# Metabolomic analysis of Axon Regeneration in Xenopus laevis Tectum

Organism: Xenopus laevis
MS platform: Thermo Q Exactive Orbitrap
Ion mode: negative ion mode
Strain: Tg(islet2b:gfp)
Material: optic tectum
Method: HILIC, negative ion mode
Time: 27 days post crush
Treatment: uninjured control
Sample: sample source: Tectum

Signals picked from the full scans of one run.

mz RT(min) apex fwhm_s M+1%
87.7296 0.10 1.8e4 6 -
138.8591 0.13 6.0e4 4 -
157.8715 0.13 4.1e4 4 -
352.0729 0.24 4.2e4 7 -
594.3226 0.24 3.1e4 6 -
209.0614 0.24 2.0e4 6 -
336.0783 0.25 6.1e4 4 -
344.9794 0.25 6.1e4 4 -
789.5379 0.25 5.9e4 6 -
179.9021 0.25 5.8e4 6 -
208.9876 0.25 5.8e4 5 -
300.0969 0.25 5.8e4 4 -
178.8798 0.25 5.7e4 4 -
328.1282 0.25 5.6e4 4 -
171.8313 0.25 5.4e4 4 -
250.1117 0.25 5.4e4 5 -
144.8940 0.25 5.1e4 3 -
258.0467 0.25 5.1e4 7 -
190.0036 0.25 5.0e4 8 -
186.0014 0.25 4.7e4 7 -
217.8653 0.25 4.6e4 6 -
236.0960 0.25 4.6e4 8 -
314.1127 0.25 4.2e4 6 -
181.8369 0.25 4.0e4 8 -
231.0709 0.25 3.9e4 6 -
125.8981 0.25 3.9e4 8 -
287.0783 0.25 3.8e4 5 -
262.9762 0.25 3.5e4 4 -
169.8733 0.25 3.5e4 6 -
232.1091 0.25 3.4e4 6 -
159.9936 0.25 3.4e4 6 -
98.9056 0.25 3.4e4 4 -
224.9826 0.25 3.4e4 5 -
241.7579 0.25 3.3e4 5 -
345.1837 0.25 3.3e4 10 -
121.0033 0.25 3.2e4 7 -
182.9880 0.25 3.2e4 8 -
222.8111 0.25 3.1e4 8 -
166.0038 0.25 3.1e4 6 -
384.9358 0.25 3.0e4 5 -
87.7258 0.25 3.0e4 5 -
146.8910 0.25 3.0e4 4 -
173.8283 0.25 3.0e4 6 -
277.1308 0.25 2.9e4 5 -
275.8243 0.25 2.8e4 6 -
411.6534 0.25 2.6e4 7 -
252.1088 0.25 2.6e4 8 -
126.9348 0.25 2.5e4 3 -
259.0012 0.25 2.5e4 7 -
471.7104 0.25 2.4e4 5 -
418.0813 0.25 2.3e4 10 -
87.7237 0.25 2.3e4 5 -
265.1480 0.25 2.3e4 9 -
181.8602 0.25 2.2e4 4 -
246.1250 0.25 2.1e4 10 -
100.9038 0.25 2.1e4 4 -
312.9732 0.25 2.0e4 6 -
210.8837 0.25 1.9e4 7 -
87.7297 0.25 1.9e4 5 -
87.7250 0.25 1.9e4 4 -
126.9040 0.25 1.7e4 4 -
171.8704 0.25 1.6e4 8 -
296.9816 0.25 1.6e4 6 -
179.8632 0.27 1.3e4 16 -
173.0844 0.32 4.4e4 3 -
180.9887 0.32 8.4e3 17 -
87.7288 0.32 5.8e3 10 -
224.0772 0.34 1.0e4 12 -
128.9586 0.38 6.0e4 5 -
123.9010 0.38 4.9e4 9 -
144.9225 0.38 4.5e4 8 -
161.8416 0.38 3.5e4 6 -
228.9940 0.38 2.1e4 8 -
98.9056 0.38 2.0e4 4 -
203.8440 0.38 1.8e4 6 -
191.8546 0.38 1.6e4 7 -
264.9346 0.38 1.5e4 9 -
225.8971 0.38 1.5e4 7 -
226.8012 0.38 1.3e4 7 -
163.8966 0.38 1.1e4 9 -
118.9297 0.38 8.7e3 9 -
119.9459 0.38 8.7e3 9 -
311.1690 0.38 8.6e3 7 -
182.8995 0.38 8.5e3 8 -
308.9643 0.38 8.5e3 7 -
318.0874 0.38 8.4e3 6 -
200.8713 0.38 8.0e3 17 -
504.7114 0.38 7.7e3 14 -
174.8642 0.38 7.5e3 10 -
163.9850 0.38 6.0e3 13 -
203.9363 0.38 4.4e3 9 -
352.0729 0.39 3.6e4 10 24
300.0967 0.39 2.7e4 5 -
220.8140 0.39 2.7e4 9 -
148.9517 0.39 1.4e4 8 -
131.0351 0.39 4.5e3 15 -
226.9782 0.39 3.8e3 9 -
231.9316 0.41 5.9e4 5 -
167.8359 0.41 5.8e4 25 -
265.8511 0.41 2.5e4 7 -
445.6756 0.41 2.2e4 9 -
192.9284 0.41 1.9e4 8 -
112.9823 0.41 1.7e4 4 -
469.7128 0.41 1.5e4 10 -
221.9027 0.41 1.3e4 8 -
179.8413 0.41 1.2e4 9 -
173.9255 0.41 1.1e4 9 -
170.9436 0.41 1.1e4 9 -
256.8221 0.41 1.0e4 9 -
188.9326 0.41 1.0e4 9 -
146.9651 0.41 9.0e3 9 -
384.1609 0.41 8.7e3 10 -
201.1223 0.41 7.8e3 10 -
257.0530 0.41 7.0e3 6 -
267.9531 0.41 6.2e3 6 -
124.9540 0.41 5.4e3 5 -
104.9527 0.41 5.2e3 14 -
180.8126 0.41 5.0e3 7 -
167.0046 0.41 5.0e3 5 -
87.7233 0.41 4.6e3 7 -
174.9553 0.41 4.6e3 13 -
84.9894 0.43 2.5e4 5 -
118.9914 0.43 3.5e3 8 -
68.9944 0.46 5.7e4 4 -
362.9700 0.46 8.0e3 22 -
245.9888 0.46 6.6e3 18 -
423.2076 0.46 6.1e3 7 -
130.9915 0.46 5.3e3 5 -
209.0039 0.46 3.8e3 15 -
279.0559 0.46 3.7e3 13 -
87.7271 0.48 3.3e3 10 -
139.8960 0.50 3.5e3 18 -
255.8222 0.55 5.7e4 4 -
92.0058 0.55 5.2e4 4 -
257.8194 0.55 5.1e4 4 -
307.9609 0.55 3.9e4 5 -
82.9529 0.55 2.7e4 4 -
180.8990 0.55 2.6e4 5 -
138.0046 0.55 2.4e4 15 -
259.8164 0.55 1.9e4 4 -
93.0067 0.55 1.8e4 4 -
137.0082 0.55 1.8e4 6 -
189.9310 0.55 1.7e4 5 -
128.9585 0.55 1.7e4 5 -
116.9274 0.55 1.6e4 4 -
112.9873 0.55 9.9e3 8 -
205.8414 0.55 4.1e3 9 -
118.0138 0.55 3.8e3 6 -
301.1002 0.55 3.2e3 9 -
142.8957 0.59 3.4e4 5 -
159.8685 0.59 1.8e4 6 -
244.8068 0.59 9.2e3 8 -
158.8701 0.59 8.3e3 14 -
160.8671 0.59 8.1e3 7 -
189.8917 0.59 8.0e3 5 -
121.9120 0.59 5.0e3 10 -
248.9732 0.59 2.8e3 10 -
212.8818 0.59 2.5e3 13 -
68.9944 0.60 3.9e4 9 -
165.9022 0.60 3.9e3 16 -
210.9002 0.60 2.5e3 10 -
298.9431 0.64 2.7e4 5 -
196.8521 0.64 3.5e3 16 -
142.8957 0.67 2.4e4 10 -
93.0067 0.67 2.3e4 7 -
107.9927 0.67 2.0e4 8 -
137.0081 0.67 1.1e4 5 -
197.8015 0.67 7.3e3 8 -
186.1031 0.69 3.0e4 12 -
177.8648 0.69 2.6e4 9 -
159.8686 0.69 2.3e4 5 -
439.6847 0.69 1.3e4 8 -
144.9225 0.69 6.7e3 9 -
437.6875 0.69 6.2e3 7 -
260.1406 0.69 5.9e3 7 -
236.0959 0.69 5.6e3 9 -
98.9478 0.69 3.7e3 6 -
231.8292 0.69 3.7e3 18 -
273.8273 0.69 3.6e3 4 -
167.0047 0.69 2.7e3 10 -
229.7908 0.69 2.5e3 7 -
264.1356 0.71 2.7e3 13 -
110.9327 0.71 2.7e3 10 -
194.9238 0.73 2.8e3 7 -
277.1309 0.73 2.4e3 6 -
180.9724 0.74 2.5e4 7 -
68.9944 0.74 2.4e4 4 -
195.8029 0.74 4.3e3 22 -
789.4966 0.74 3.6e3 6 -
115.0026 0.74 2.6e3 8 -
199.7970 0.74 2.5e3 15 -
186.0014 0.76 1.1e4 8 -
148.9517 0.76 9.9e3 5 -
87.0022 0.76 6.9e3 10 -
172.0913 0.76 6.4e3 5 -
232.1090 0.76 5.3e3 7 -
167.9003 0.76 2.6e3 15 -
506.7081 0.76 2.6e3 12 -
157.8715 0.78 5.6e4 12 -
190.9279 0.78 4.1e4 9 -
